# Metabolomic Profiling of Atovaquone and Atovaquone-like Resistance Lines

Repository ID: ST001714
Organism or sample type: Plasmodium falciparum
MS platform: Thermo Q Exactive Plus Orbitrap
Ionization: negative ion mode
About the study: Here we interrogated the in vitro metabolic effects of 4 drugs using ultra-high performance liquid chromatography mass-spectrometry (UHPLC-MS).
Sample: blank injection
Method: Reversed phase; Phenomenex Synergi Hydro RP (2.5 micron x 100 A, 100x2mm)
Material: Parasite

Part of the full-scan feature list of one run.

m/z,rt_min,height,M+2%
258.134,17.97,8.0e5,-
443.313,17.98,9.6e5,3
468.308,17.98,6.0e5,-
471.307,17.98,5.5e5,3
485.323,17.98,4.5e5,-
284.259,17.99,1.1e7,1
332.170,17.99,1.5e6,2
346.277,17.99,9.6e5,4
331.173,17.99,7.3e5,-
264.197,17.99,5.8e5,-
452.266,17.99,4.3e5,-
274.203,18.06,2.0e6,-
441.334,18.07,1.1e6,3
302.197,18.07,8.1e5,-
300.254,18.10,1.6e6,-
270.171,18.11,2.3e6,1
467.313,18.12,6.4e5,-
351.266,18.14,4.2e5,-
451.318,18.15,8.2e5,3
301.177,18.15,3.9e5,-
282.171,18.18,1.1e6,-
311.198,18.20,3.0e6,1
437.303,18.21,1.3e6,3
453.298,18.23,2.9e6,4
475.279,18.23,8.8e5,4
455.313,18.25,4.7e5,-
298.202,18.26,7.1e6,1
268.192,18.26,8.7e5,-
525.355,18.26,4.3e5,-
286.166,18.26,4.0e5,12
470.324,18.27,8.1e5,6
258.171,18.28,8.9e5,-
367.297,18.29,1.1e6,2
268.156,18.29,1.0e6,-
343.260,18.35,7.1e5,-
315.265,18.35,4.6e5,-
256.156,18.39,8.2e5,-
313.214,18.39,3.9e5,-
399.323,18.40,1.7e6,3
509.360,18.40,3.8e5,-
280.192,18.42,1.5e6,-
312.218,18.43,1.1e6,-
266.176,18.43,4.0e5,-
339.302,18.46,4.8e5,-
566.454,18.48,3.9e5,-
375.279,18.50,5.3e5,33
284.187,18.50,5.2e5,-
329.245,18.50,5.0e5,-
522.355,18.50,4.0e5,-
295.203,18.50,5.4e5,-
272.187,18.50,4.9e5,-
342.301,18.52,1.4e6,2
413.302,18.52,9.2e5,-
264.197,18.52,8.1e5,-
306.192,18.52,4.0e5,-
253.145,18.53,6.5e5,-
536.371,18.53,4.3e5,-
316.213,18.54,1.1e6,-
481.329,18.55,8.3e5,-
346.185,18.55,7.6e5,-
467.313,18.55,6.0e5,-
322.164,18.56,5.8e5,-
537.355,18.56,4.7e5,-
296.187,18.57,6.2e6,1
318.905,18.58,7.4e5,51
316.908,18.58,5.6e5,-
298.275,18.59,8.2e5,-
288.182,18.60,1.5e6,-
397.307,18.61,3.9e5,-
328.286,18.64,9.7e5,-
370.260,18.65,1.0e6,-
305.173,18.66,3.8e5,8
425.339,18.69,6.0e5,-
343.260,18.71,2.0e6,1
326.198,18.71,4.7e5,-
319.216,18.71,3.7e5,34
282.208,18.72,2.8e6,2
282.171,18.72,7.9e5,-
366.301,18.73,6.5e5,-
327.229,18.73,4.4e5,-
342.301,18.76,4.3e5,-
302.197,18.79,5.5e5,-
359.255,18.80,8.1e5,-
314.197,18.80,6.7e5,-
445.187,18.80,4.2e5,-
385.271,18.81,3.8e6,2
281.223,18.81,3.1e6,1
335.211,18.81,5.6e5,31
299.206,18.81,4.4e5,-
329.245,18.84,5.9e5,-
334.250,18.84,4.7e5,-
315.229,18.84,4.6e5,-
310.203,18.85,5.5e6,1
328.286,18.85,1.1e6,-
381.276,18.88,3.9e5,-
365.245,18.90,4.0e5,-
312.291,18.91,4.1e6,2
374.309,18.91,6.5e5,-
286.202,18.91,3.7e5,-
354.229,18.95,2.3e6,2
326.234,18.96,6.8e6,2
266.213,18.96,1.8e6,-
302.189,18.96,4.5e5,37
280.192,18.97,2.6e6,-
383.255,18.97,7.5e5,-
353.281,18.97,3.8e5,-
282.207,18.99,3.5e6,1
340.213,18.99,1.1e6,-
344.244,18.99,6.9e5,-
284.223,18.99,4.0e5,-
342.229,19.00,2.2e6,1
254.176,19.00,1.1e6,-
434.266,19.00,7.7e5,-
316.249,19.00,6.5e5,-
359.255,19.01,8.1e5,-
295.203,19.02,6.6e5,-
330.229,19.04,4.2e5,-
416.022,19.05,7.1e6,5
402.006,19.05,5.0e5,-
296.187,19.07,4.7e6,1
369.240,19.07,1.5e6,-
309.219,19.07,3.8e5,-
335.211,19.09,4.4e5,31
343.260,19.10,8.7e6,2
312.291,19.10,3.3e6,2
293.176,19.10,2.1e6,-
319.216,19.10,7.5e5,32
384.243,19.10,6.7e5,32
374.308,19.10,5.2e5,-
283.239,19.10,4.1e5,-
348.266,19.11,2.6e6,2
697.539,19.11,5.9e5,9
575.418,19.11,4.7e5,-
353.245,19.12,2.5e6,2
256.192,19.12,9.5e5,-
428.313,19.12,6.0e5,-
702.518,19.12,4.7e5,10
342.302,19.14,1.3e6,-
318.184,19.14,5.3e5,32
373.271,19.14,3.7e5,-
269.187,19.15,4.1e5,-
473.218,19.17,9.0e6,5
383.255,19.17,1.4e6,-
316.249,19.17,4.1e5,-
326.234,19.18,3.3e6,2
276.161,19.18,1.2e6,-
266.213,19.18,1.1e6,-
302.189,19.18,4.3e5,-
413.302,19.20,1.2e6,3
341.245,19.21,1.2e6,-
265.228,19.23,2.7e6,2
449.150,19.23,1.8e6,2
264.197,19.23,1.2e6,-
366.302,19.23,9.8e5,-
360.240,19.23,4.8e5,11
380.244,19.24,4.7e5,-
300.218,19.26,1.2e6,-
432.331,19.26,4.0e5,-
668.486,19.26,3.7e5,-
326.306,19.27,1.9e7,2
388.324,19.27,2.5e6,-
387.328,19.27,5.7e5,-
408.309,19.27,4.8e5,-
650.475,19.27,4.3e5,-
367.260,19.28,2.6e7,3
653.620,19.28,6.4e5,11
735.528,19.29,1.4e6,10
757.510,19.29,3.8e5,12
473.284,19.30,1.3e6,3
472.288,19.30,6.3e5,-
395.291,19.31,1.8e6,3
295.239,19.31,8.8e5,-
335.270,19.34,5.4e5,-
677.486,19.35,1.9e6,8
447.134,19.37,2.8e6,2
309.218,19.37,2.1e6,-
369.239,19.37,1.6e6,15
256.192,19.37,1.0e6,-
536.370,19.37,5.2e5,-
345.195,19.39,1.5e6,31
349.250,19.39,4.8e5,-
394.260,19.39,4.2e5,-
578.418,19.40,1.1e6,5
268.192,19.41,6.6e6,1
449.150,19.41,1.5e6,2
334.239,19.41,4.3e5,-
374.216,19.43,4.5e5,-
285.126,19.43,4.0e5,-
275.186,19.44,1.3e6,-
299.234,19.44,1.2e6,-
280.192,19.45,1.4e6,-
337.286,19.47,2.0e6,2
354.229,19.47,1.0e6,-
329.245,19.47,7.9e5,-
266.213,19.48,2.5e6,1
278.176,19.48,7.7e5,-
401.339,19.50,6.9e5,-
330.229,19.50,5.0e5,-
409.344,19.52,3.1e6,3
473.218,19.52,3.1e6,4
395.244,19.52,4.5e5,-
326.307,19.53,9.8e6,2
388.324,19.53,1.5e6,5
357.313,19.53,1.2e6,-
408.310,19.53,3.8e5,-
437.339,19.55,1.7e6,3
432.331,19.55,6.1e5,-
270.208,19.56,6.0e5,-
381.276,19.57,1.7e6,3
254.213,19.57,7.8e5,-
341.245,19.61,5.7e5,-
430.365,19.65,5.8e5,-
394.260,19.66,1.2e6,3
316.249,19.66,6.9e5,-
312.218,19.70,1.8e6,-
483.380,19.70,6.9e5,-
565.422,19.70,4.6e5,-
644.381,19.70,4.2e5,-
445.200,19.71,4.1e6,3
336.201,19.71,2.5e6,2
616.362,19.71,2.2e6,7
461.360,19.71,1.6e6,3
292.194,19.71,1.6e6,13
335.205,19.71,1.2e6,29
503.407,19.71,1.2e6,4
312.180,19.71,1.0e6,-
483.342,19.71,9.6e5,-
421.156,19.71,7.1e5,30
272.223,19.72,1.2e6,-
513.391,19.72,3.8e5,-
594.963,19.74,6.3e5,-
668.394,19.74,5.4e5,9
308.200,19.74,4.1e5,36
359.255,19.74,4.0e5,-
282.207,19.75,7.0e6,1
388.232,19.77,4.2e5,-
277.181,19.79,3.1e6,1
323.234,19.80,4.3e5,-
546.428,19.81,6.2e5,6
383.255,19.81,3.8e5,-
263.213,19.83,2.8e6,1
527.433,19.83,4.9e5,-
299.190,19.83,3.8e5,-
635.549,19.86,4.7e5,6
371.328,19.87,4.1e6,2
488.895,19.88,2.3e6,78
428.874,19.88,2.2e6,80
325.250,19.88,1.7e6,-
486.898,19.88,1.2e6,-
426.877,19.88,1.1e6,-
492.889,19.88,7.9e5,23
432.868,19.88,7.3e5,24
464.851,19.88,7.1e5,95
477.352,19.88,5.2e5,-
318.905,19.88,4.0e5,49
409.307,19.90,7.6e5,-
342.229,19.92,7.7e5,-
335.211,19.92,3.9e5,-
324.218,19.93,6.0e5,-
299.234,19.94,7.8e5,-
302.234,19.94,3.9e5,-
284.223,19.95,1.5e6,-
358.260,19.96,5.2e5,-
344.244,19.97,8.3e5,4
425.303,19.98,1.0e6,3
438.359,19.98,4.3e5,-
361.271,19.98,4.0e5,-
644.961,19.99,7.0e5,-
351.266,20.01,9.5e5,-
356.245,20.03,7.3e5,-
393.276,20.04,5.1e5,-
554.527,20.06,7.7e5,6
326.234,20.09,1.1e7,2
266.213,20.09,8.4e5,-
455.422,20.09,7.9e5,-
343.260,20.09,4.7e5,-
473.218,20.10,3.6e6,5
369.276,20.10,6.1e5,-
413.104,20.12,5.3e5,7
413.302,20.13,1.2e6,-
389.258,20.13,5.3e5,32
401.302,20.13,4.4e5,-
415.318,20.16,1.2e6,-
265.148,20.17,1.4e6,4
391.274,20.17,6.4e5,30
346.260,20.20,7.6e5,3
270.208,20.23,6.7e5,-
423.323,20.24,6.7e5,3
694.958,20.25,4.4e5,-
343.297,20.30,1.2e6,2
568.543,20.31,6.4e5,7
393.349,20.31,4.4e5,-
425.339,20.32,5.6e5,3
302.234,20.34,5.9e5,-
438.359,20.36,9.6e5,4
283.239,20.37,5.6e5,-
357.276,20.40,5.9e5,-
425.303,20.43,6.6e5,5
455.386,20.44,6.2e5,4
355.297,20.48,3.8e5,-
385.308,20.49,1.9e6,2
415.318,20.49,1.3e6,4
391.274,20.49,4.5e5,32
457.402,20.49,4.0e5,4
269.224,20.64,6.0e5,-
371.292,20.75,2.2e6,2
477.316,20.75,6.3e5,3
429.334,20.75,5.0e5,-
443.386,20.78,4.7e5,4
284.223,20.79,8.2e5,-
596.574,20.79,4.2e5,8
293.180,20.83,3.9e5,5
325.185,20.87,4.4e5,4
344.245,20.88,2.3e6,2
389.264,20.92,4.8e5,-
283.239,20.93,4.5e6,1
345.257,20.93,3.9e5,11
413.375,20.96,1.6e6,4
400.307,21.04,9.5e5,3
443.386,21.05,4.0e5,4
255.233,21.08,1.7e6,-
469.438,21.11,1.2e6,5
371.292,21.12,5.2e5,-
272.223,21.13,9.2e5,-
413.375,21.18,1.8e6,3
475.393,21.18,3.9e5,9
519.399,21.18,3.9e5,-
526.459,21.22,4.1e5,-
653.302,21.23,5.7e5,8
427.391,21.37,7.7e6,4
533.416,21.37,1.8e6,4
489.409,21.37,1.6e6,10
532.419,21.37,7.8e5,-
254.249,21.37,4.3e5,-
413.375,21.47,2.8e6,3
519.400,21.47,8.2e5,4
284.223,21.47,7.8e5,-
475.393,21.47,5.0e5,12
518.403,21.47,3.8e5,-
283.264,21.58,5.4e5,2
427.391,21.72,7.2e6,4
533.416,21.72,1.7e6,4
489.409,21.72,1.4e6,9
254.249,21.72,4.1e5,-
532.419,21.73,7.6e5,-
457.401,21.78,5.9e5,4
473.283,21.96,5.2e6,5
401.339,22.15,8.7e5,3
341.318,22.15,4.8e5,2
469.402,22.32,6.1e5,4
